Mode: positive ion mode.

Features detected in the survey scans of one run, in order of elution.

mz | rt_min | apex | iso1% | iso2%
216.098 | 4.42 | 5.2e3 | - | -
627.532 | 4.42 | 4.8e3 | - | -
256.954 | 4.42 | 3.9e3 | - | -
759.564 | 4.42 | 3.6e3 | - | -
218.974 | 4.42 | 3.8e3 | - | -
210.184 | 4.43 | 3.9e3 | - | -
103.955 | 4.43 | 3.2e3 | - | -
199.186 | 4.44 | 4.6e3 | - | -
272.933 | 4.45 | 7.8e3 | - | -
115.962 | 4.45 | 4.2e3 | - | -
229.139 | 4.45 | 3.4e3 | - | -
218.151 | 4.46 | 5.4e3 | - | -
126.995 | 4.47 | 4.9e3 | - | -
760.588 | 4.47 | 5.3e3 | - | -
759.578 | 4.48 | 2.8e3 | - | -
786.598 | 4.49 | 3.6e3 | - | -
218.977 | 4.49 | 3.6e3 | - | -
603.533 | 4.49 | 3.4e3 | - | -
273.951 | 4.50 | 3.3e3 | - | -
784.574 | 4.50 | 2.9e3 | - | -
761.587 | 4.50 | 3.1e3 | - | -
657.231 | 4.50 | 2.9e3 | - | -
316.055 | 4.51 | 1.5e4 | - | -
188.919 | 4.51 | 1.5e4 | - | -
318.877 | 4.51 | 1.2e4 | - | -
280.096 | 4.51 | 9.5e3 | - | -
231.907 | 4.51 | 7.8e3 | - | -
90.526 | 4.52 | 4.7e3 | - | -
241.976 | 4.52 | 2.8e3 | - | -
927.472 | 4.52 | 2.6e3 | - | -
353.146 | 4.53 | 4.0e3 | - | -
786.595 | 4.53 | 3.6e3 | - | -
255.010 | 4.54 | 3.9e3 | - | -
181.122 | 4.54 | 4.0e3 | - | -
229.139 | 4.54 | 3.5e3 | - | -
266.094 | 4.55 | 2.6e3 | - | -
219.896 | 4.55 | 3.5e3 | - | -
272.936 | 4.56 | 8.2e3 | - | -
557.220 | 4.56 | 8.7e3 | 25 | -
552.264 | 4.56 | 2.7e3 | - | -
90.507 | 4.57 | 3.9e3 | - | -
761.592 | 4.57 | 3.0e3 | - | -
255.945 | 4.57 | 1.2e4 | - | -
229.142 | 4.57 | 3.3e3 | - | -
279.096 | 4.58 | 8.4e3 | - | -
278.027 | 4.58 | 2.7e3 | - | -
282.907 | 4.58 | 3.5e3 | - | -
399.767 | 4.58 | 2.6e3 | - | -
282.903 | 4.59 | 3.8e3 | - | -
863.677 | 4.59 | 2.6e3 | - | -
758.561 | 4.59 | 6.0e3 | - | -
90.526 | 4.59 | 3.8e3 | - | -
255.942 | 4.60 | 1.2e4 | - | -
287.173 | 4.60 | 6.9e3 | - | -
218.974 | 4.60 | 3.6e3 | - | -
272.933 | 4.61 | 8.4e3 | - | -
177.950 | 4.61 | 5.3e3 | - | -
257.979 | 4.61 | 3.8e3 | - | -
784.590 | 4.61 | 2.8e3 | - | -
316.247 | 4.62 | 4.1e3 | - | -
759.566 | 4.62 | 3.3e3 | - | -
367.137 | 4.63 | 6.2e3 | - | -
273.955 | 4.64 | 3.1e3 | - | -
219.899 | 4.64 | 4.3e3 | - | -
758.568 | 4.65 | 5.3e3 | - | -
202.011 | 4.65 | 2.6e3 | - | -
229.139 | 4.66 | 3.6e3 | - | -
255.945 | 4.66 | 1.2e4 | - | -
279.092 | 4.67 | 1.1e4 | - | -
301.074 | 4.67 | 4.8e3 | - | -
362.191 | 4.67 | 2.6e3 | - | -
249.918 | 4.68 | 2.8e3 | - | -
271.188 | 4.70 | 1.1e4 | - | -
790.555 | 4.70 | 2.8e3 | - | -
255.945 | 4.71 | 1.2e4 | - | -
229.139 | 4.71 | 3.6e3 | - | -
247.176 | 4.72 | 4.3e3 | - | -
761.587 | 4.72 | 3.3e3 | - | -
308.124 | 4.73 | 2.6e3 | - | -
256.954 | 4.74 | 3.7e3 | - | -
173.928 | 4.74 | 2.9e3 | - | -
273.951 | 4.75 | 3.3e3 | - | -
278.027 | 4.75 | 2.9e3 | - | -
298.040 | 4.76 | 3.3e3 | - | -
156.040 | 4.76 | 1.0e4 | 17 | -
249.918 | 4.76 | 2.8e3 | - | -
241.976 | 4.76 | 2.7e3 | - | -
237.002 | 4.77 | 5.5e3 | - | -
176.555 | 4.77 | 3.7e3 | - | -
273.955 | 4.77 | 3.4e3 | - | -
359.291 | 4.78 | 4.3e3 | - | -
206.191 | 4.78 | 3.4e3 | - | -
784.579 | 4.78 | 2.9e3 | 49 | -
399.769 | 4.79 | 2.9e3 | 48 | -
272.933 | 4.80 | 8.8e3 | - | -
126.990 | 4.80 | 5.5e3 | - | -
605.549 | 4.80 | 4.4e3 | - | -
126.994 | 4.80 | 5.0e3 | - | -
204.888 | 4.80 | 2.7e3 | - | -
236.999 | 4.81 | 5.2e3 | - | -
301.076 | 4.81 | 3.6e3 | - | -
256.954 | 4.81 | 4.2e3 | - | -
278.024 | 4.82 | 3.0e3 | - | -
218.151 | 4.82 | 5.8e3 | - | -
219.896 | 4.82 | 3.5e3 | - | -
353.155 | 4.83 | 5.9e3 | - | -
237.002 | 4.83 | 5.4e3 | - | -
217.104 | 4.83 | 2.7e3 | - | -
229.139 | 4.84 | 3.9e3 | - | -
126.996 | 4.84 | 4.9e3 | - | -
309.130 | 4.86 | 1.1e4 | - | -
240.232 | 4.86 | 3.4e3 | - | -
365.273 | 4.87 | 4.3e3 | - | -
343.292 | 4.87 | 2.8e3 | - | -
255.945 | 4.87 | 1.2e4 | - | -
256.954 | 4.87 | 4.0e3 | - | -
255.157 | 4.87 | 3.8e3 | - | -
245.917 | 4.88 | 2.6e3 | - | -
272.936 | 4.89 | 8.2e3 | - | -
208.943 | 4.89 | 6.9e3 | - | -
350.141 | 4.89 | 3.8e3 | - | -
125.084 | 4.89 | 2.6e3 | - | -
216.950 | 4.89 | 2.6e3 | - | -
249.918 | 4.90 | 2.6e3 | - | -
176.556 | 4.90 | 3.6e3 | - | -
171.138 | 4.90 | 3.4e3 | - | -
414.299 | 4.91 | 9.6e3 | - | -
232.927 | 4.91 | 7.0e3 | - | -
786.596 | 4.91 | 3.7e3 | - | -
301.284 | 4.91 | 2.8e3 | - | -
272.933 | 4.92 | 8.4e3 | - | -
231.910 | 4.92 | 7.3e3 | - | -
237.002 | 4.92 | 5.3e3 | - | -
229.142 | 4.92 | 3.7e3 | - | -
288.291 | 4.92 | 5.1e3 | - | -
202.013 | 4.92 | 2.6e3 | - | -
236.999 | 4.93 | 5.4e3 | - | -
219.896 | 4.93 | 3.6e3 | - | -
318.298 | 4.93 | 3.5e3 | - | -
784.590 | 4.93 | 2.6e3 | - | -
261.110 | 4.94 | 2.6e3 | - | -
255.945 | 4.95 | 1.4e4 | - | -
278.024 | 4.96 | 2.7e3 | - | -
700.128 | 4.97 | 1.3e4 | 35 | -
684.161 | 4.97 | 1.0e4 | 40 | 13
615.180 | 4.97 | 9.9e3 | - | -
348.079 | 4.97 | 8.9e3 | 45 | -
336.572 | 4.97 | 6.2e3 | 38 | -
701.126 | 4.97 | 4.9e3 | - | -
656.169 | 4.97 | 3.7e3 | 42 | -
357.082 | 4.97 | 8.7e3 | 44 | -
288.287 | 4.97 | 6.6e3 | 23 | -
616.624 | 4.97 | 5.0e3 | - | -
245.077 | 4.98 | 5.2e3 | - | -
288.291 | 4.98 | 7.1e3 | 21 | -
385.307 | 4.98 | 5.2e3 | 32 | -
149.022 | 4.98 | 3.3e3 | - | -
218.974 | 4.98 | 3.2e3 | - | -
373.284 | 4.99 | 2.7e3 | - | -
273.951 | 4.99 | 3.4e3 | - | -
336.567 | 5.00 | 4.6e3 | - | -
255.013 | 5.00 | 3.2e3 | - | -
761.589 | 5.00 | 3.1e3 | - | -
790.555 | 5.01 | 2.8e3 | 46 | -
188.919 | 5.01 | 1.4e4 | - | -
101.950 | 5.01 | 1.0e4 | - | -
231.907 | 5.01 | 9.1e3 | - | -
280.094 | 5.01 | 6.2e3 | - | -
100.111 | 5.01 | 5.3e3 | - | -
216.953 | 5.01 | 3.0e3 | - | -
361.864 | 5.01 | 2.6e3 | - | -
272.936 | 5.02 | 9.0e3 | - | -
414.299 | 5.02 | 8.6e3 | 24 | -
126.102 | 5.02 | 3.6e3 | - | -
254.249 | 5.02 | 6.2e3 | - | -
272.257 | 5.03 | 8.0e3 | - | -
257.975 | 5.04 | 3.5e3 | - | -
260.238 | 5.04 | 3.2e3 | - | -
760.580 | 5.05 | 6.5e3 | 43 | -
373.283 | 5.06 | 3.2e3 | - | -
278.024 | 5.06 | 2.7e3 | - | -
255.942 | 5.07 | 1.2e4 | - | -
249.918 | 5.07 | 2.6e3 | - | -
236.999 | 5.08 | 5.4e3 | - | -
443.232 | 5.08 | 3.7e3 | - | -
286.144 | 5.09 | 3.9e3 | - | -
217.104 | 5.09 | 2.7e3 | - | -
256.954 | 5.10 | 3.9e3 | - | -
491.228 | 5.11 | 1.7e4 | 24 | 52
535.204 | 5.11 | 1.1e4 | 25 | 103
231.907 | 5.11 | 7.1e3 | - | -
318.103 | 5.11 | 8.1e3 | - | -
320.103 | 5.11 | 4.3e3 | - | -
759.569 | 5.12 | 2.6e3 | - | -
158.961 | 5.12 | 1.2e4 | - | -
289.921 | 5.12 | 2.7e3 | - | -
125.083 | 5.13 | 2.7e3 | - | -
231.904 | 5.13 | 6.7e3 | - | -
219.896 | 5.13 | 3.4e3 | - | -
254.249 | 5.14 | 1.6e4 | 18 | -
279.092 | 5.14 | 8.5e3 | - | -
261.107 | 5.14 | 2.7e3 | - | -
256.954 | 5.14 | 4.0e3 | - | -
214.252 | 5.16 | 1.0e4 | - | -
218.974 | 5.16 | 3.0e3 | - | -
327.007 | 5.16 | 3.5e3 | - | -
350.985 | 5.17 | 7.1e3 | - | -
348.987 | 5.17 | 7.0e3 | - | -
229.139 | 5.17 | 4.2e3 | - | -
329.003 | 5.17 | 3.4e3 | - | -
251.000 | 5.17 | 3.3e3 | - | -
388.306 | 5.18 | 5.5e3 | 25 | -
126.990 | 5.18 | 4.9e3 | - | -
177.953 | 5.18 | 4.9e3 | - | -
216.950 | 5.18 | 2.6e3 | - | -
327.179 | 5.18 | 3.1e3 | - | -
260.925 | 5.18 | 2.7e3 | - | -
256.299 | 5.19 | 7.7e3 | - | -
255.942 | 5.19 | 1.3e4 | - | -
419.242 | 5.19 | 5.7e3 | - | -
229.142 | 5.19 | 3.9e3 | - | -
257.975 | 5.19 | 3.5e3 | - | -
289.104 | 5.19 | 3.2e3 | - | -
288.287 | 5.20 | 4.2e3 | - | -
261.110 | 5.21 | 2.9e3 | - | -
228.267 | 5.21 | 6.7e3 | - | -
603.534 | 5.21 | 3.9e3 | 46 | -
255.010 | 5.21 | 3.4e3 | - | -
204.888 | 5.21 | 2.7e3 | - | -
219.896 | 5.22 | 3.4e3 | - | -
344.279 | 5.22 | 1.7e4 | 22 | -
256.954 | 5.23 | 4.0e3 | - | -
249.918 | 5.23 | 2.7e3 | - | -
137.986 | 5.23 | 2.7e3 | - | -
217.104 | 5.24 | 3.0e3 | - | -
237.002 | 5.25 | 5.3e3 | - | -
225.911 | 5.25 | 3.9e3 | - | -
758.569 | 5.26 | 5.3e3 | - | -
261.110 | 5.27 | 3.2e3 | - | -
245.917 | 5.27 | 2.6e3 | - | -
238.216 | 5.27 | 6.0e3 | - | -
215.092 | 5.27 | 5.8e3 | - | -
354.336 | 5.27 | 3.0e3 | - | -
282.903 | 5.28 | 4.6e3 | - | -
839.665 | 5.28 | 2.6e3 | - | -
231.907 | 5.28 | 7.1e3 | - | -
404.283 | 5.29 | 2.6e3 | - | -
308.201 | 5.29 | 1.6e4 | 23 | -
255.945 | 5.29 | 1.3e4 | - | -
364.165 | 5.29 | 5.7e3 | 28 | -
236.999 | 5.29 | 5.1e3 | - | -
255.942 | 5.30 | 1.2e4 | - | -
369.350 | 5.30 | 3.6e3 | 31 | -
445.364 | 5.30 | 2.8e3 | - | -
577.519 | 5.31 | 2.8e3 | - | -
298.270 | 5.31 | 8.1e3 | 24 | -
282.907 | 5.31 | 4.1e3 | - | -
273.955 | 5.31 | 3.0e3 | - | -
298.274 | 5.32 | 9.0e3 | 22 | -
320.253 | 5.32 | 5.3e3 | - | -
174.126 | 5.32 | 1.0e4 | - | -
281.264 | 5.33 | 8.7e3 | - | -
209.189 | 5.33 | 3.4e3 | - | -
324.235 | 5.34 | 1.2e4 | 21 | -
257.979 | 5.34 | 3.3e3 | - | -
242.282 | 5.34 | 2.9e3 | - | -
126.990 | 5.35 | 5.7e3 | - | -
168.024 | 5.35 | 4.9e3 | - | -
229.139 | 5.35 | 4.2e3 | - | -
603.532 | 5.36 | 4.3e3 | - | -
257.975 | 5.37 | 3.3e3 | - | -
272.933 | 5.38 | 9.1e3 | - | -
628.536 | 5.38 | 2.6e3 | - | -
177.950 | 5.39 | 4.1e3 | - | -
261.110 | 5.39 | 2.6e3 | - | -
344.875 | 5.39 | 3.1e3 | - | -
627.534 | 5.40 | 5.7e3 | - | -
398.761 | 5.40 | 2.6e3 | - | -
759.571 | 5.40 | 3.0e3 | - | -
165.988 | 5.40 | 2.9e3 | - | -
453.168 | 5.41 | 6.8e3 | 21 | -
514.318 | 5.41 | 3.5e3 | 34 | -
415.211 | 5.42 | 7.5e3 | 25 | -
73.532 | 5.42 | 4.9e3 | - | -
370.290 | 5.42 | 4.3e3 | - | -
218.974 | 5.42 | 2.9e3 | - | -
782.563 | 5.42 | 2.7e3 | 36 | -
268.264 | 5.43 | 7.3e3 | - | -
307.128 | 5.45 | 5.8e3 | - | -
482.320 | 5.45 | 4.6e3 | 29 | -
325.140 | 5.45 | 6.5e3 | - | -
159.075 | 5.45 | 6.5e3 | - | -
230.119 | 5.45 | 4.3e3 | - | -
255.942 | 5.46 | 1.2e4 | - | -
399.774 | 5.46 | 3.1e3 | - | -
337.232 | 5.47 | 4.7e3 | - | -
288.197 | 5.47 | 4.5e3 | - | -
168.023 | 5.47 | 4.4e3 | - | -
395.325 | 5.47 | 3.8e3 | - | -
370.294 | 5.48 | 1.2e4 | 21 | -
369.350 | 5.48 | 4.6e3 | - | -
219.899 | 5.48 | 3.3e3 | - | -
337.236 | 5.49 | 4.9e3 | - | -
293.207 | 5.49 | 6.5e3 | - | -
273.951 | 5.49 | 2.9e3 | - | -
168.028 | 5.50 | 4.2e3 | - | -
463.259 | 5.50 | 2.6e3 | - | -
457.232 | 5.51 | 6.1e3 | 27 | -
257.979 | 5.51 | 3.3e3 | - | -
198.940 | 5.51 | 1.7e4 | 14 | -
188.919 | 5.51 | 1.5e4 | - | -
318.876 | 5.51 | 1.3e4 | - | -
101.949 | 5.51 | 1.0e4 | - | -
212.070 | 5.51 | 6.3e3 | - | -
100.111 | 5.51 | 5.4e3 | - | -
77.037 | 5.51 | 4.3e3 | - | -
216.951 | 5.51 | 3.5e3 | - | -
539.207 | 5.52 | 1.3e4 | 21 | -
176.553 | 5.52 | 3.8e3 | - | -
258.275 | 5.52 | 5.0e3 | - | -
577.519 | 5.52 | 2.6e3 | - | -
236.999 | 5.53 | 5.4e3 | - | -
398.762 | 5.53 | 2.6e3 | - | -
165.988 | 5.54 | 3.4e3 | - | -
255.010 | 5.54 | 3.3e3 | - | -
531.264 | 5.54 | 3.3e3 | - | -
272.200 | 5.54 | 8.0e3 | - | -
231.907 | 5.54 | 7.8e3 | - | -
278.027 | 5.54 | 2.7e3 | - | -
459.381 | 5.55 | 7.0e3 | 27 | -
478.327 | 5.55 | 2.6e3 | - | -
628.537 | 5.55 | 2.6e3 | - | -
126.989 | 5.57 | 4.9e3 | - | -
218.148 | 5.57 | 4.9e3 | - | -
255.942 | 5.58 | 1.2e4 | - | -
455.383 | 5.58 | 9.5e3 | 27 | -
437.191 | 5.59 | 3.9e3 | - | -
255.013 | 5.59 | 2.9e3 | - | -
149.081 | 5.59 | 2.8e3 | - | -
245.917 | 5.59 | 2.6e3 | - | -
603.529 | 5.60 | 3.9e3 | - | -
125.083 | 5.60 | 3.6e3 | - | -
415.216 | 5.60 | 2.7e3 | - | -
257.979 | 5.60 | 3.0e3 | - | -
426.259 | 5.60 | 2.6e3 | 37 | -
219.899 | 5.61 | 3.0e3 | - | -
382.317 | 5.61 | 1.3e4 | 21 | -
360.240 | 5.61 | 1.1e4 | 18 | -
103.074 | 5.61 | 3.1e3 | - | -
175.132 | 5.62 | 6.9e3 | - | -
104.106 | 5.62 | 6.9e3 | - | -
627.532 | 5.62 | 6.4e3 | - | -
321.131 | 5.62 | 5.3e3 | - | -
149.059 | 5.62 | 5.2e3 | - | -
353.078 | 5.62 | 3.4e3 | - | -
375.214 | 5.62 | 2.9e3 | - | -
344.878 | 5.62 | 2.8e3 | - | -
218.977 | 5.62 | 2.7e3 | - | -
253.629 | 5.63 | 5.4e3 | 35 | -
396.311 | 5.63 | 4.7e3 | 22 | -
761.585 | 5.63 | 3.7e3 | - | -
399.768 | 5.63 | 3.4e3 | - | -
452.275 | 5.65 | 3.0e3 | - | -
273.951 | 5.65 | 2.7e3 | - | -
350.254 | 5.66 | 4.9e3 | 30 | -
282.903 | 5.67 | 4.2e3 | - | -
384.294 | 5.67 | 3.5e3 | 21 | -
249.918 | 5.67 | 2.6e3 | - | -
218.151 | 5.68 | 5.1e3 | - | -
229.269 | 5.68 | 3.2e3 | - | -
389.246 | 5.68 | 2.8e3 | - | -
494.324 | 5.69 | 5.9e3 | 30 | -
217.104 | 5.70 | 3.4e3 | - | -
149.082 | 5.70 | 2.8e3 | - | -
603.540 | 5.70 | 4.4e3 | - | -
252.266 | 5.71 | 1.1e4 | - | -
252.269 | 5.72 | 1.0e4 | - | -
257.975 | 5.72 | 3.5e3 | - | -
384.241 | 5.72 | 3.3e3 | - | -
165.990 | 5.72 | 3.2e3 | - | -
278.024 | 5.72 | 2.7e3 | - | -
344.872 | 5.73 | 3.0e3 | - | -
441.207 | 5.73 | 3.0e3 | - | -
782.566 | 5.73 | 3.0e3 | - | -
149.058 | 5.74 | 6.2e3 | - | -
218.151 | 5.74 | 4.3e3 | - | -
255.945 | 5.74 | 1.2e4 | - | -
625.246 | 5.74 | 3.2e3 | 35 | -
219.896 | 5.74 | 2.8e3 | - | -
125.087 | 5.75 | 3.8e3 | - | -
790.556 | 5.75 | 3.3e3 | - | -
782.573 | 5.75 | 3.6e3 | - | -
445.338 | 5.76 | 4.7e3 | - | -
338.076 | 5.76 | 3.5e3 | - | -
126.992 | 5.76 | 5.0e3 | - | -
606.552 | 5.76 | 3.0e3 | - | -
339.072 | 5.76 | 2.6e3 | - | -
447.182 | 5.77 | 4.4e3 | - | -
490.224 | 5.77 | 3.6e3 | 31 | -
217.107 | 5.77 | 3.1e3 | - | -
